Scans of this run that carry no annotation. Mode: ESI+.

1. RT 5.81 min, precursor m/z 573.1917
strong (>30%): 107.0840 149.0568 159.1194 165.1481 169.0993 181.1193 201.1677 214.1212 233.0784 265.1379 269.1508 302.1449 303.1516 381.0953 385.2325 401.2181 451.1408 571.3927

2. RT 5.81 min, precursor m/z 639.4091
strong (>30%): 119.0871 121.1037 133.1022 135.1181 157.1022 159.1133 173.0942 181.1049 183.1205 221.1362 227.1281 279.1696 331.1926 435.3217 448.2319 465.2896 636.3538 637.3793

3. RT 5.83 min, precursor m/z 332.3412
strong (>30%): 240.2668
medium (5-30%): 91.0519 92.0567 109.0604 111.9472 128.0631 139.0084 155.0842 158.1002 158.9966 164.0639 168.0641 173.0765 191.0651 203.9897 241.2727 267.1580 319.1210

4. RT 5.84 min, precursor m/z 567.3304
strong (>30%): 377.1870 379.2054 565.2971 565.3663
medium (5-30%): 107.0853 125.0964 145.1041 163.0669 171.1009 211.0966 217.1759 296.0886 329.1922 365.1324 378.1898 385.1937 437.2120 564.3591

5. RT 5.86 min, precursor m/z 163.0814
strong (>30%): 105.0331
medium (5-30%): 46.0309 105.0117 106.0360 115.0530 161.1046
weak (<5%): 105.1115 130.0783

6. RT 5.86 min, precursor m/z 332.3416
strong (>30%): 91.0555 240.2687
medium (5-30%): 56.0359 92.0567 95.0851 109.1061 117.0690 122.1074 142.9752 149.0617 157.0593 161.9440 224.1115 232.1699 241.2711 242.2798 288.0210 295.0801

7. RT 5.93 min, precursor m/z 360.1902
strong (>30%): 105.0334 163.0753
medium (5-30%): 106.0362 142.0446 147.9890 159.9107 160.9921 164.0767 170.9665 179.0054 197.0110 358.3647
weak (<5%): 120.9696 161.0998 181.1050 219.9896 246.1520 342.3167

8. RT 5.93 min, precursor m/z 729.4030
strong (>30%): 157.0861 469.3510 727.4498
medium (5-30%): 111.0758 125.0942 145.1017 163.1108 205.1226 213.1092 227.1257 293.1928 365.1351 383.2254 389.2570 389.2803 391.2455 470.3571 725.4197

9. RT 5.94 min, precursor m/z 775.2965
strong (>30%): 365.1351
medium (5-30%): 149.1272 151.0788 159.0393 243.0991 366.1378 367.1401 431.2760 432.2632 434.3076 435.2719 437.2891 773.4699
weak (<5%): 125.0975 362.1172 389.1615 434.2704 507.2697

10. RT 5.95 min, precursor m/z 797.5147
strong (>30%): 125.0978 171.1000 184.0719 217.1431 313.2720 314.2751 455.3688
medium (5-30%): 95.0832 109.0993 227.1222 241.1497 453.3192 456.2589 456.3716 794.4992 794.5359 795.4683 795.5184

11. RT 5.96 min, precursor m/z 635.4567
strong (>30%): 365.1351
medium (5-30%): 117.0690 131.0812 155.0843 175.1129 184.0740 209.1112 227.1241 243.1022 249.1375 295.1519 366.1375 367.1411 435.2427 518.3195 621.4036 633.3427 633.3869

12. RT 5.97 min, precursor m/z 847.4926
strong (>30%): 429.1728 591.2239 659.3621 685.4188
medium (5-30%): 125.0974 245.1352 347.0948 365.1051 365.1358 405.1369 406.1411 430.1758 497.3038 503.3022 592.2278 660.3610 686.4135 808.0028

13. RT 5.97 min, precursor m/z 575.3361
strong (>30%): 95.9325 156.0814 200.1510 209.0806 233.1121 245.1350 321.1671 331.1873 365.1291 365.1814 369.2277 387.2121 391.2054 433.2122 461.2935 541.3405 573.3189 573.3932

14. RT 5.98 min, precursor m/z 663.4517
strong (>30%): 205.1233 227.1281 245.1383 313.2734 365.1352 483.3697
medium (5-30%): 107.0491 125.0968 145.1029 161.0991 163.1111 171.1023 223.1323 246.1402 314.2745 366.1388 484.3658 661.4412

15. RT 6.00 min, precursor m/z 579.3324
strong (>30%): 153.0922 155.0149 163.1127 171.1065 183.1016 209.0843 210.0986 227.1267 231.1378 343.0935 366.1473 391.2067 435.1876 576.3242 576.3726 577.3351 577.3424
medium (5-30%): 353.1806

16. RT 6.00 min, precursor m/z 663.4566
strong (>30%): 125.0970 205.1228 223.1338 227.1259 365.1341 366.1345 661.4417 663.4513
medium (5-30%): 109.0646 245.1437 282.1552 313.2763 335.1876 361.2267 477.2830 547.2911 629.3904 659.4052

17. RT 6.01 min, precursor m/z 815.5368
strong (>30%): 98.9792 135.1136 215.1265 259.1612 261.0566 275.1587 287.1509 453.2437 471.2769 471.3088 477.2819 478.2823 503.3031 551.2993 653.3940 730.4050 811.4402 813.4824

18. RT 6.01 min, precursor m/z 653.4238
strong (>30%): 184.0730
medium (5-30%): 121.0993 125.0012 165.0892 185.0764 199.0636 199.1474 211.1132 365.1275 465.2951 466.2995 609.3572 635.3910 650.4439 651.4051 651.9180
weak (<5%): 152.1193 163.1101

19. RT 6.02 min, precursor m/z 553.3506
strong (>30%): 165.0909 193.1245 291.1876 551.3521
medium (5-30%): 91.0565 95.0580 119.0829 125.0952 151.1129 171.1015 227.1273 245.1274 343.2428 365.2293 393.2209 533.3414 550.3382 550.3726

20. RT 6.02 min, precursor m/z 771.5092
strong (>30%): 107.0853 125.0608 155.1065 167.1064 171.1017 184.0735 227.1306 287.1489 333.1744 365.1261 421.2345 479.2262 685.3799 739.9450 767.4583 767.5641 768.4389 768.5051

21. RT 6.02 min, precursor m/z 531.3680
strong (>30%): 227.1295 387.2332 426.3058 529.3473 531.3630
medium (5-30%): 125.0954 131.0858 145.0977 165.0895 185.1333 185.1523 228.1298 291.1918 369.2258 371.2399 415.2826 425.3088 513.3574

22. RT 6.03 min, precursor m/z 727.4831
strong (>30%): 155.0682 199.0936 227.1259 243.1197 331.1799 347.1738 383.2051 435.2187 537.3369 601.3213 641.3419 725.4363
medium (5-30%): 107.0863 183.1031 253.1450 291.1913 439.2135 445.2583

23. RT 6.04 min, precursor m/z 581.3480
strong (>30%): 211.0936 301.1407 393.2255 437.2156 579.3177
medium (5-30%): 125.0960 127.1107 171.0990 172.1038 227.1273 249.1064 335.1850 369.2295 371.2405 391.2070 394.2289 438.2152 578.3620

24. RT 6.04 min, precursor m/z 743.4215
strong (>30%): 483.3670
medium (5-30%): 95.0846 107.0828 125.0973 171.1016 227.1278 239.2336 313.2745 484.3708 485.3750 743.4300
weak (<5%): 97.1019 109.1022 111.0842 135.0789 189.1148 403.2909 741.4469

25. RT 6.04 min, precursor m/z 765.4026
strong (>30%): 283.0197 505.3488
medium (5-30%): 109.0989 120.9666 125.0961 171.1023 203.0527 211.0932 265.0088 284.0254 415.2238 483.3643 484.3716 487.2323 506.3481 507.3576 509.1399 763.4273

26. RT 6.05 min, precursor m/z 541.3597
strong (>30%): 261.1098 265.1418 301.1382 539.3510
medium (5-30%): 123.1203 125.0965 187.1447 262.1111 267.1570 273.1755 302.1489 331.1942 343.2233 345.1974 399.2138 498.4832 503.3325 537.3456

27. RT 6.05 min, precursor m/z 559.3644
strong (>30%): 125.0964 171.1045 227.1290
medium (5-30%): 95.0873 107.0870 119.0887 151.1106 157.1036 175.1492 201.1425 228.1280 245.1374 301.1375 371.2401 372.2473 397.2210 415.2319 556.3502

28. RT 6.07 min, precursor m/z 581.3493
strong (>30%): 301.1414
medium (5-30%): 302.1438 393.2226 579.3256 579.3688
weak (<5%): 123.0776 157.0992 227.1329 267.1192 303.1461 437.2168

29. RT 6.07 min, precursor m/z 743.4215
strong (>30%): 171.1019 483.3673 484.3672
medium (5-30%): 95.0864 107.0849 125.0957 149.0976 163.0730 205.1531 227.1284 239.2415 313.2679 383.2156 463.3002 561.3746 739.9747 740.4710 741.4461

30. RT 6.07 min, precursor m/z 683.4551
strong (>30%): 127.0368 184.0727 209.1205 227.1247 493.3286 680.4265 681.4238
medium (5-30%): 157.0996 187.1439 211.1092 223.1353 243.1185 409.2528 419.2341 491.3096 497.3668 597.3242 679.4059

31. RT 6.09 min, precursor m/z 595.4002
strong (>30%): 127.0345 215.0885 243.1161 301.1402 319.2231 320.2285 509.2718 510.2770 593.3475 593.3672
medium (5-30%): 155.0690 230.1148 259.1117 309.1750 315.1848 373.2091 469.2354 563.8632

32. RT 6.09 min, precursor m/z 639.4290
strong (>30%): 184.0736
medium (5-30%): 125.0023 143.0846 169.0972 171.1034 175.1508 209.1328 287.1454 341.2055 365.1375 375.1945 393.3103 449.2908 485.2876 553.3000 607.3792 636.4219 637.3984

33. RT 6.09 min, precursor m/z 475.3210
strong (>30%): 187.0758 473.3412
medium (5-30%): 70.0713 139.1069 147.0582 155.1035 171.1191 197.0860 223.1442 279.1636 281.1807 320.1629 371.1747 377.3195 408.2516 412.2271 413.2977 473.2782

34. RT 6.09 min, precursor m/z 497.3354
strong (>30%): 107.0861 160.1195 167.1104 201.1686 235.1745 235.2221 241.1960 264.1535 265.1305 313.1388 337.2697 343.0936 355.6940 446.2432 479.3832 483.2936 483.3376 495.3304

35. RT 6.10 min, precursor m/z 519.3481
strong (>30%): 125.0934 227.1286 245.1394 481.3509 517.3737
medium (5-30%): 97.1021 135.0812 185.1307 223.1361 228.1274 233.1531 237.2177 311.2565 312.2608 482.3566 483.3573 516.3776 517.2687

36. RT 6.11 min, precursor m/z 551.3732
strong (>30%): 135.0789 155.0703 199.0970 215.0914 233.1138 377.2104 425.2157 465.2404 466.2416 549.3386
medium (5-30%): 127.0342 201.1255 268.1601 273.1805 291.2007 339.2489 519.3257 533.3479

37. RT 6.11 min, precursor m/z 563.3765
strong (>30%): 561.3387 561.4039
medium (5-30%): 102.0695 124.0798 158.9866 163.1102 177.1304 235.0974 235.1264 246.1426 267.1615 321.2407 335.2121 341.2028 421.2471 503.3038 513.6226 545.3185

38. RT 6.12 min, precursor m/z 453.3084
strong (>30%): 95.1006 119.0872 155.1040 166.0900 171.1017 194.1285 213.1883 224.1829 263.2428 269.2227 275.1544 277.2298 301.1332 321.2526 335.2526 393.3625 439.3090 451.2968

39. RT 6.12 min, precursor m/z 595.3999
strong (>30%): 127.0370 157.0942 199.0915 227.1414 267.1190 315.1760 319.2293 415.2607 509.2848 517.3644 518.3793 521.3082 563.3569 563.8600 571.3456 592.4084 593.3606 593.3943

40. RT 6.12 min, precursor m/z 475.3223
strong (>30%): 215.1440 227.1373 273.1853 359.1849 473.3059 473.3458
medium (5-30%): 155.1362 162.1262 170.1017 209.1111 223.0529 233.1603 249.1217 249.1437 275.1799 341.2102 456.3309 457.2856

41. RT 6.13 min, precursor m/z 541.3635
strong (>30%): 245.1406 269.1437 441.3393 467.3131 538.3600 539.3539
medium (5-30%): 133.0879 187.1471 188.1014 227.1285 272.3217 277.2220 311.2554 389.2843 434.3180 497.3595 527.3444 538.3420

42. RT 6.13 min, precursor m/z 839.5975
strong (>30%): 153.0701 159.0795 165.1764 184.0728 211.1319 217.0442 279.1404 289.1087 291.1942 339.1694 362.3141 403.1248 463.3073 485.2366 532.2531 653.4147 791.4546 837.5260

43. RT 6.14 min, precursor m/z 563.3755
strong (>30%): 265.1365 267.1199 267.1544 547.3688 561.3391 561.3973
medium (5-30%): 124.0776 177.1273 193.1204 207.0973 211.0976 227.1194 245.1469 278.1777 337.2706 363.2150 377.2602 525.3179

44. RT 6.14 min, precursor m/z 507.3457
strong (>30%): 95.0875 98.0358 119.0829 128.0384 147.1149 149.1103 171.0676 187.1139 209.1256 231.1046 243.1181 289.1536 421.2209 437.3735 475.3054 475.8020 476.3285 505.3080

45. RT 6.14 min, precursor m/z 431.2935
strong (>30%): 129.8313 217.1438 243.2249 311.2957 312.2952 371.1661 429.3205
medium (5-30%): 123.1111 133.0802 133.1031 171.0842 212.1502 213.1694 227.1270 247.1420 271.2136 313.2936 412.2715

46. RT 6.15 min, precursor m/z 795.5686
strong (>30%): 109.1012 125.0965 147.1137 151.1091 176.1088 227.1270 251.1346 275.1817 291.1942 313.2784 321.2277 495.3048 520.3327 537.3727 791.4664 792.4635 793.4655 793.5164

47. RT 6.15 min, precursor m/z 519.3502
strong (>30%): 227.1302 245.1366 311.2627 481.3484 517.3132 517.3808
medium (5-30%): 149.1322 171.0976 237.0312 253.1638 319.2218 323.7239 345.2777 428.4160 429.2561 503.3273 508.3455 516.3716

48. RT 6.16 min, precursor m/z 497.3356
strong (>30%): 109.1020 171.1046 194.1618 213.1625 216.9768 217.1458 276.1384 338.2827 359.2735 430.0929 462.5372 477.3013 479.3754 480.3757 483.3503 494.3408 494.8137 495.3271

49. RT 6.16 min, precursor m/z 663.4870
strong (>30%): 184.0737
medium (5-30%): 124.9986 147.1193 195.1162 243.1102 365.1367 661.4432
weak (<5%): 155.0793 185.0738 187.1102 225.2174 249.1814 319.2314 375.2211 503.3341 545.3409 630.8879 660.3717

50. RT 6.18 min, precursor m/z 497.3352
strong (>30%): 129.0552 141.1289 147.1136 149.0932 153.0479 166.0875 181.0811 199.1270 301.2885 313.1668 333.1954 337.2752 345.2221 441.3025 494.3149 494.3952 495.3007 495.3378

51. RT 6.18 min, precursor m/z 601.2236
strong (>30%): 233.0782 381.0917 479.1672
medium (5-30%): 149.0597 201.1610 227.1373 234.0845 243.1721 261.1062 341.3069 382.0981 382.4355 421.1166 421.1302 480.1698 481.1772 564.3372 599.3715

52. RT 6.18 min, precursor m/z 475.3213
strong (>30%): 102.0655 146.0975 204.0352 205.1217 263.1267 298.2621 311.1536 373.2206 385.7756 429.3329 472.7968 473.2990 473.3397
medium (5-30%): 177.1149 178.1307 341.6989 388.2637 412.3235

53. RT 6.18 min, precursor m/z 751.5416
strong (>30%): 184.0712 227.1286 275.2029 461.2891 561.3214 563.3741 595.3207 732.5094 747.0613 748.4545 749.4384
medium (5-30%): 111.0820 153.0872 279.1419 317.2623 541.3479 565.3603 579.3353

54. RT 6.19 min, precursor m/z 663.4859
strong (>30%): 154.0853 184.0741 661.4113
medium (5-30%): 124.9982 167.1068 196.1220 213.1245 347.2100 365.1379 366.1446 405.2756 475.3177 478.2835 482.4039 547.3625 629.3978 647.4111 661.4395

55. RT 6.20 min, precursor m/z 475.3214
strong (>30%): 473.3439
medium (5-30%): 130.0556 144.0759 163.1177 166.0849 174.0721 177.0098 189.1595 195.1411 199.1253 317.1927 341.2035 351.7891 385.2093 455.3288 472.2650 472.2985 473.2884

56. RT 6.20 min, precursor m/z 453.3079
strong (>30%): 107.0532 153.0921 157.1091 161.0771 166.0926 187.1573 197.1295 249.1499 253.1554 275.2071 318.2287 347.9245 445.3066 450.2877 450.7867 451.2713 451.3063 451.8015

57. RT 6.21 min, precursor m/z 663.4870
strong (>30%): 184.0723 661.4327
medium (5-30%): 154.0829 167.1065 171.1123 189.0884 194.1162 281.2060 287.1761 319.2240 335.1906 365.1381 421.2511 447.2979 490.9257 492.3323 660.9905 661.6356

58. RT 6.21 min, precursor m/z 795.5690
strong (>30%): 140.1078 149.1005 165.0945 183.1149 203.1498 223.1390 291.1952 360.7145 363.2026 455.3670 581.3350 597.0928 627.3138 706.8132 748.9028 792.4713 793.4556 793.5376

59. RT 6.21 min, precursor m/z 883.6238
strong (>30%): 139.1139 145.1008 227.1277 241.0741 267.1667 277.2165 289.1187 294.2232 301.2159 309.1643 335.2161 341.2083 375.2152 645.1375 867.5413 879.4740 881.5297 881.5402

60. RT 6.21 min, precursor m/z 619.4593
strong (>30%): 125.0641 135.1181 165.1278 171.1114 225.0800 245.1514 319.2234 320.1591 321.2037 585.8791 601.4044 615.3306 616.3494 617.3641 617.4142
medium (5-30%): 320.2247 470.2629 493.5729

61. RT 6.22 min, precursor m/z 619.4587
strong (>30%): 299.2312 319.2216 431.2737 617.3784 617.4127
medium (5-30%): 145.1078 173.1331 213.1244 296.0783 306.1646 335.1751 341.2101 355.2301 391.2000 427.3092 573.3341 574.3583 617.5216

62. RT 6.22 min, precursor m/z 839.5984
strong (>30%): 145.0641 163.1110 177.1077 181.1210 227.1201 245.1423 289.1035 351.2411 465.3339 497.3804 557.3154 661.4222 817.2162 819.4902 836.5163 837.4802 837.4955 837.5198

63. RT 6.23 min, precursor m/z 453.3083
strong (>30%): 109.1019 133.0870 146.0951 153.0943 176.1166 187.1456 225.0710 264.1599 268.1503 275.1114 331.1999 355.2514 368.1360 417.3080 431.1449 450.2837 450.7762 451.2010

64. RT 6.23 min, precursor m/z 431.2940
strong (>30%): 121.0992 145.1017 311.2974 330.1599 411.3683 428.7675 429.3178
medium (5-30%): 104.0378 155.1010 169.0814 177.9847 219.1026 286.2484 295.2679 394.3450 415.2727 428.2720 429.2467

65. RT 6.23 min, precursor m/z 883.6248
strong (>30%): 119.0894 125.0935 139.1139 171.0998 193.1228 227.1320 228.1273 310.1721 385.1937 483.5601 519.3303 531.2821 581.3416 852.5577 880.5811 881.4764 881.5196 881.5698

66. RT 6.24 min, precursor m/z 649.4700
strong (>30%): 109.1033 170.1121 188.1053 193.1249 211.0942 243.1814 321.1812 333.1601 348.2361 349.2594 377.2703 407.2114 531.3265 609.4696 631.4297 646.3943 647.4008
medium (5-30%): 147.0822

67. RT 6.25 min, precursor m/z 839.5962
strong (>30%): 105.9143 135.1182 167.1058 184.0758 341.2469 343.1819 379.2030 395.2184 407.2357 519.8397 541.3062 543.3254 707.4905 813.6844 835.4688 836.5496 837.4642 837.5194

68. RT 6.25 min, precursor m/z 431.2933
strong (>30%): 73.0402 119.0872 149.1321 159.0694 171.0810 175.1653 178.1705 220.1165 263.0816 281.2374 284.2133 305.1148 339.2991 395.3766 411.3675 428.2731 429.2662 429.3134

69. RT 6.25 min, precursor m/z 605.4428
strong (>30%): 107.0861 127.0793 145.0935 267.1594 275.1234 291.2278 299.1610 332.0778 335.1761 352.4162 363.2383 393.2284 419.2441 433.3115 463.2602 469.2373 602.3993 603.3768

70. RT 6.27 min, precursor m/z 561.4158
strong (>30%): 105.0687 119.0849 119.9917 145.1075 175.1521 200.1565 207.0973 267.1591 285.1258 321.2449 339.2184 365.1318 367.2324 463.3228 547.3698 558.3492 558.9927 559.3292

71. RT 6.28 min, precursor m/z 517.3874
strong (>30%): 515.2972 515.3616
medium (5-30%): 109.0687 109.0998 121.0680 145.0963 147.1138 159.1145 186.1413 201.1603 215.1809 220.1134 227.1320 239.1897 241.1606 289.0917 327.2036 367.2019

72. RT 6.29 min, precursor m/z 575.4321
strong (>30%): 73.0843 103.0563 135.0858 153.0921 159.0719 165.0895 266.1740 337.2312 360.2388 375.2115 448.2827 465.5699 494.4348 515.3591 549.8306 559.3735 573.3334 573.3835

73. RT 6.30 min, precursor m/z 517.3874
strong (>30%): 172.0979 515.3713
medium (5-30%): 116.0641 121.0658 121.1015 147.1064 161.0291 171.0627 176.1457 192.2159 206.1368 217.0441 227.1210 233.1314 387.2579 401.2209 453.2986 515.4945

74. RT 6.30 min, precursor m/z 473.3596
strong (>30%): 95.0837 105.0707 120.1050 123.1174 126.1685 129.0648 135.0788 141.0745 153.0798 177.7858 185.1360 187.1068 225.1635 242.1467 243.1286 270.2253 299.2828 471.3569

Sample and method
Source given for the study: LapTop
Mass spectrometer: maXis
Study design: 47 runs from 96-well plate positions, measured on a maXis instrument.
Title: LapTop v2
Accession: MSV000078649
